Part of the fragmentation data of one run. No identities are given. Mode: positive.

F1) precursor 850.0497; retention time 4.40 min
245.935 (9), 246.922 (5), 543.963 (5), 675.971 (5), 807.998 (100), 809.007 (11), 810.017 (4), 850.047 (17)

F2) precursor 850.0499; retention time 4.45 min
212.914 (5), 245.936 (6), 339.938 (5), 451.946 (4), 675.985 (7), 808.000 (100), 809.006 (25), 810.012 (7), 850.052 (12)

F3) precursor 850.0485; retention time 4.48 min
173.995 (4), 236.958 (5), 245.935 (14), 246.919 (6), 675.984 (9), 808.001 (100), 809.003 (14), 810.015 (6), 850.046 (19)

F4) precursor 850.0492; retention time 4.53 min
245.935 (5), 359.948 (10), 563.967 (5), 675.984 (16), 787.007 (5), 808.003 (100), 809.005 (17), 850.045 (24)

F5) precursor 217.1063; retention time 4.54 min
111.113 (6), 114.971 (8), 147.045 (7), 151.945 (7), 155.028 (7), 169.950 (8), 171.946 (6), 190.938 (9), 217.105 (100)

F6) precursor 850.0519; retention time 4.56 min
153.002 (5), 185.950 (5), 227.928 (4), 243.943 (8), 245.938 (8), 246.919 (7), 299.934 (7), 359.943 (4), 563.973 (5), 675.986 (7), 693.989 (5), 807.999 (100), 809.004 (23), 850.057 (12)

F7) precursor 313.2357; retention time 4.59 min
84.963 (15), 95.089 (14), 191.140 (8), 193.100 (8), 194.987 (10), 195.140 (9), 197.010 (10), 208.962 (10), 211.963 (14), 230.137 (5), 245.073 (8), 251.048 (5), 258.263 (10), 275.257 (9), 295.229 (9), 311.197 (7), 313.235 (100)

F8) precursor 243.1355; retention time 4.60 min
130.990 (10), 133.021 (9), 135.081 (10), 169.202 (9), 178.957 (6), 183.053 (8), 198.150 (10), 200.202 (8), 202.044 (12), 221.864 (6), 225.042 (8), 226.162 (10), 243.135 (100)

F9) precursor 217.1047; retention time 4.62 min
84.958 (9), 88.954 (7), 113.041 (9), 135.927 (6), 151.936 (5), 152.922 (11), 177.011 (15), 193.976 (15), 217.105 (100)

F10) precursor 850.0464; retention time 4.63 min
185.949 (5), 254.978 (4), 583.965 (7), 655.972 (5), 807.999 (100), 809.003 (16), 810.002 (5), 850.046 (16)

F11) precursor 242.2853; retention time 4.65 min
120.082 (7), 127.977 (10), 128.062 (8), 165.092 (7), 206.911 (5), 237.099 (10), 242.287 (100)

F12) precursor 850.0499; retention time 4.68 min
100.951 (5), 135.115 (6), 173.997 (10), 175.989 (6), 182.970 (7), 192.004 (4), 245.936 (8), 246.920 (5), 248.919 (4), 267.022 (4), 290.942 (6), 319.934 (6), 340.929 (5), 357.952 (4), 368.197 (6), 501.013 (4), 543.958 (6), 563.986 (8), 675.985 (13), 722.973 (5), 808.000 (100), 808.998 (21), 809.719 (4), 850.041 (18)

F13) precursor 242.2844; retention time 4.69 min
85.101 (10), 97.098 (13), 115.975 (14), 157.112 (19), 173.008 (16), 194.968 (13), 211.062 (9), 223.131 (8), 224.138 (11), 242.286 (100)

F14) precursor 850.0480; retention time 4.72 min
245.935 (5), 246.924 (6), 248.912 (6), 451.957 (6), 543.958 (5), 675.980 (5), 695.988 (4), 808.001 (100), 808.993 (17), 850.040 (20)

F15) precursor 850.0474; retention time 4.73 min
175.989 (5), 243.939 (4), 246.921 (7), 523.466 (4), 563.971 (6), 675.979 (10), 808.000 (100), 809.005 (18), 850.047 (13)

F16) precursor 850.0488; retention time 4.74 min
185.952 (4), 245.937 (12), 246.918 (5), 247.931 (5), 543.969 (4), 583.977 (5), 655.982 (5), 675.977 (14), 807.999 (100), 809.011 (18), 850.037 (18)

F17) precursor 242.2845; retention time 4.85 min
85.099 (10), 113.061 (8), 125.095 (9), 125.131 (9), 131.973 (8), 133.989 (12), 138.989 (9), 183.120 (6), 242.287 (100)

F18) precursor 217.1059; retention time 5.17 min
79.054 (16), 131.975 (12), 217.107 (100)

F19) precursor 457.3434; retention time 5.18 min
129.055 (5), 148.899 (4), 158.961 (5), 178.999 (5), 211.105 (5), 231.873 (5), 237.157 (8), 268.113 (4), 271.226 (7), 310.145 (5), 316.216 (4), 320.918 (4), 343.088 (5), 349.912 (4), 356.857 (6), 369.159 (8), 373.975 (4), 377.238 (5), 393.232 (4), 410.224 (5), 414.966 (4), 415.934 (4), 435.681 (10), 454.026 (3), 454.956 (5), 457.342 (100)

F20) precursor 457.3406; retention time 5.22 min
91.053 (12), 93.068 (9), 125.096 (8), 127.092 (12), 163.111 (9), 200.201 (10), 279.234 (10), 326.774 (12), 340.151 (8), 350.220 (7), 376.726 (6), 423.275 (10), 435.340 (16), 437.101 (5), 454.136 (4), 457.347 (100)

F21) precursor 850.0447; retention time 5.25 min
227.928 (4), 245.938 (9), 246.922 (7), 675.972 (6), 676.985 (4), 807.928 (7), 808.003 (100), 808.999 (15), 850.045 (10)

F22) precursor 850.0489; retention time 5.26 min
245.939 (6), 299.270 (4), 317.937 (5), 319.935 (8), 471.958 (5), 543.971 (8), 655.984 (5), 675.984 (8), 808.005 (100), 809.004 (26), 810.013 (4), 850.049 (19)

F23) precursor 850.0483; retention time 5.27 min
245.935 (6), 246.921 (5), 299.259 (4), 675.979 (6), 808.002 (100), 809.004 (16), 850.049 (12)

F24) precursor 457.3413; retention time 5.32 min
118.972 (6), 197.151 (14), 214.966 (7), 221.034 (12), 257.207 (10), 288.994 (5), 289.156 (6), 292.087 (8), 299.247 (10), 308.948 (10), 309.224 (10), 360.113 (16), 369.335 (12), 455.229 (15), 457.340 (100)

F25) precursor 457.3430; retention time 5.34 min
100.076 (10), 135.119 (12), 175.029 (6), 203.071 (9), 206.118 (3), 210.895 (6), 216.894 (5), 233.206 (8), 244.855 (10), 272.958 (7), 287.857 (6), 289.737 (3), 301.923 (3), 313.002 (8), 319.090 (12), 323.993 (7), 339.210 (9), 361.226 (10), 386.144 (7), 387.181 (7), 389.257 (4), 390.340 (8), 409.841 (9), 412.933 (7), 420.088 (12), 450.810 (11), 455.433 (9), 457.342 (100)

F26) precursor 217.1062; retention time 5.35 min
118.032 (12), 149.108 (9), 153.130 (9), 194.100 (24), 195.006 (9), 198.179 (11), 199.097 (13), 210.970 (8), 217.107 (100)

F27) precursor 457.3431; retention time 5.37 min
81.031 (6), 117.089 (9), 128.004 (7), 151.149 (13), 203.032 (9), 222.913 (7), 255.160 (8), 271.151 (4), 285.084 (9), 289.145 (4), 320.095 (5), 357.240 (13), 358.211 (10), 359.898 (8), 365.655 (11), 373.835 (4), 397.177 (8), 399.811 (7), 424.100 (6), 431.870 (7), 457.343 (100)

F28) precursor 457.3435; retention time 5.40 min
99.080 (7), 111.115 (6), 117.069 (7), 117.092 (9), 118.096 (7), 197.113 (6), 235.051 (8), 244.955 (5), 343.091 (7), 344.992 (8), 377.332 (6), 379.922 (5), 404.762 (6), 409.062 (11), 415.231 (7), 428.846 (6), 433.085 (8), 455.282 (6), 457.340 (100)

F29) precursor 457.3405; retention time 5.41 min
95.085 (14), 99.988 (10), 123.118 (10), 172.952 (7), 197.015 (5), 233.175 (8), 247.090 (5), 253.149 (14), 268.175 (9), 289.154 (5), 305.002 (12), 316.986 (7), 345.899 (7), 353.119 (6), 369.224 (5), 397.208 (6), 399.235 (6), 407.787 (10), 413.255 (9), 415.260 (6), 423.030 (9), 454.342 (9), 457.346 (100)

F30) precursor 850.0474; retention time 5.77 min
212.919 (5), 245.939 (8), 246.921 (5), 279.961 (4), 635.946 (4), 656.985 (4), 675.974 (6), 807.998 (100), 809.011 (22)

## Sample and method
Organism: Homo sapiens
Instrument: maXis
Extract: 90% ethanol
Material: feces (swab extract)
Dataset: AMG 500 09202016
Keywords: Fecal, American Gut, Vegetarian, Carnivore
